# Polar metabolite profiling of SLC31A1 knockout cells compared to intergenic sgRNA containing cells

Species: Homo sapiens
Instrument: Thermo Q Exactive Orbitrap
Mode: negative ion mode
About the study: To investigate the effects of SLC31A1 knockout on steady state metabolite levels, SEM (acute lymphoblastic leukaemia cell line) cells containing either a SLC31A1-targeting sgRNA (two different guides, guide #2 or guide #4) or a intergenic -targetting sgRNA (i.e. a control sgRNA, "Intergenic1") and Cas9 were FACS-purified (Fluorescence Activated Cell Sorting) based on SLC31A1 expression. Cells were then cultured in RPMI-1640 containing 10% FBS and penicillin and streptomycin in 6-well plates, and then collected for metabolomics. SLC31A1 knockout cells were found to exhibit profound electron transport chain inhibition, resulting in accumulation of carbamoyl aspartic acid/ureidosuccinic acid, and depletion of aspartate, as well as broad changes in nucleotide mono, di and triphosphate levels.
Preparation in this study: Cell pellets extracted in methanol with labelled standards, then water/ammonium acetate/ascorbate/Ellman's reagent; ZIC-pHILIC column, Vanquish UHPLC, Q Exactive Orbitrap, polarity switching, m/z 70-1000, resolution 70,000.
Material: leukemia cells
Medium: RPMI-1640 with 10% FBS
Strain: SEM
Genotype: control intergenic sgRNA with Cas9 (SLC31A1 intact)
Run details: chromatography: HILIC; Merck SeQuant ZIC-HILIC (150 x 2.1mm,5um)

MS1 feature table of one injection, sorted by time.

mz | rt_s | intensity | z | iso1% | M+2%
72.993 | 518 | 3.9e5 | - | - | -
286.912 | 518 | 3.7e5 | - | - | -
290.069 | 518 | 3.6e5 | - | - | -
183.007 | 518 | 3.6e5 | - | - | -
344.976 | 518 | 3.5e5 | - | - | -
294.009 | 518 | 3.1e5 | - | - | -
207.051 | 518 | 3.0e5 | - | - | -
266.002 | 518 | 3.0e5 | - | - | -
249.061 | 518 | 2.9e5 | - | - | -
381.078 | 518 | 2.7e5 | - | - | -
73.029 | 518 | 2.7e5 | - | - | -
154.947 | 518 | 2.3e5 | - | - | -
346.059 | 518 | 2.3e5 | - | - | -
205.035 | 518 | 2.1e5 | - | - | -
84.009 | 518 | 1.9e5 | - | - | -
293.997 | 518 | 1.9e5 | - | - | -
216.032 | 518 | 1.4e5 | - | - | -
185.004 | 518 | 1.1e5 | - | - | -
232.046 | 518 | 1.1e5 | - | - | -
116.035 | 518 | 1.1e5 | - | - | -
371.987 | 518 | 9.0e4 | - | - | -
214.996 | 519 | 1.0e6 | - | - | -
115.004 | 519 | 6.5e5 | - | - | -
294.993 | 519 | 5.8e5 | - | - | -
210.932 | 519 | 5.2e5 | - | - | -
232.925 | 519 | 5.1e5 | - | - | -
251.004 | 519 | 4.8e5 | - | - | -
172.958 | 519 | 4.4e5 | - | - | -
361.057 | 519 | 4.1e5 | - | - | -
83.014 | 519 | 3.7e5 | - | - | -
94.925 | 519 | 3.3e5 | - | - | -
253.056 | 519 | 3.2e5 | - | - | -
142.999 | 519 | 3.0e5 | - | - | -
330.919 | 519 | 3.0e5 | - | - | -
159.030 | 519 | 2.7e5 | - | - | -
226.012 | 519 | 2.5e5 | - | - | -
196.986 | 519 | 2.5e5 | - | - | -
486.036 | 519 | 1.9e5 | - | - | -
86.025 | 519 | 1.7e5 | - | - | -
139.040 | 519 | 1.5e5 | - | - | -
397.008 | 519 | 1.5e5 | - | - | -
209.934 | 519 | 1.4e5 | - | - | -
232.993 | 519 | 1.3e5 | - | - | -
198.021 | 519 | 1.2e5 | - | - | -
479.085 | 519 | 9.2e4 | - | - | -
71.014 | 520 | 1.2e6 | - | - | -
305.032 | 520 | 5.7e5 | - | - | -
111.009 | 520 | 3.2e5 | - | - | -
215.033 | 520 | 3.1e5 | - | - | -
372.971 | 520 | 2.6e5 | - | - | -
214.985 | 520 | 2.2e5 | - | - | -
471.099 | 520 | 2.2e5 | - | - | -
198.954 | 520 | 2.0e5 | - | - | -
273.061 | 520 | 2.0e5 | - | - | -
487.020 | 520 | 1.6e5 | - | - | -
616.088 | 520 | 1.6e5 | - | - | -
172.025 | 520 | 1.4e5 | - | - | -
249.991 | 520 | 1.3e5 | - | - | -
289.056 | 520 | 1.2e5 | - | - | -
360.038 | 520 | 1.1e5 | - | - | -
161.046 | 520 | 1.0e5 | - | - | -
395.169 | 520 | 9.0e4 | - | - | -
422.003 | 522 | 6.1e5 | 1 | 18 | -
100.040 | 522 | 4.5e5 | - | - | -
382.063 | 522 | 3.3e5 | - | - | -
333.027 | 522 | 3.3e5 | - | - | -
403.061 | 522 | 3.1e5 | - | - | -
315.035 | 522 | 1.5e5 | - | - | -
290.088 | 522 | 1.4e5 | - | - | -
312.908 | 522 | 1.3e5 | - | - | -
320.080 | 522 | 1.3e5 | - | - | -
437.074 | 523 | 3.0e5 | - | - | -
247.994 | 523 | 2.9e5 | - | - | -
546.957 | 523 | 2.8e5 | - | - | -
319.067 | 523 | 2.0e5 | - | - | -
184.986 | 523 | 2.0e5 | - | - | -
258.921 | 523 | 1.9e5 | - | - | -
317.051 | 523 | 1.8e5 | - | - | -
419.064 | 523 | 1.5e5 | - | - | -
305.953 | 523 | 1.5e5 | - | - | -
435.059 | 523 | 1.4e5 | - | - | -
427.940 | 523 | 1.1e5 | - | - | -
134.865 | 524 | 6.5e5 | - | - | -
379.032 | 524 | 5.3e5 | - | - | -
371.047 | 524 | 4.0e5 | - | - | -
394.986 | 524 | 3.6e5 | - | - | -
625.951 | 524 | 2.8e5 | - | - | -
168.030 | 524 | 1.8e5 | - | - | -
170.833 | 524 | 1.7e5 | - | - | -
243.051 | 524 | 1.3e5 | - | - | -
126.020 | 524 | 1.2e5 | - | - | -
377.072 | 524 | 1.2e5 | - | - | -
82.954 | 524 | 1.0e5 | - | - | -
168.836 | 524 | 1.0e5 | - | - | -
215.020 | 524 | 9.6e4 | - | - | -
132.868 | 525 | 1.1e6 | - | - | -
136.892 | 525 | 9.8e5 | - | - | -
164.836 | 525 | 8.1e5 | - | - | -
135.895 | 525 | 4.3e5 | - | - | -
394.992 | 525 | 3.9e5 | - | - | -
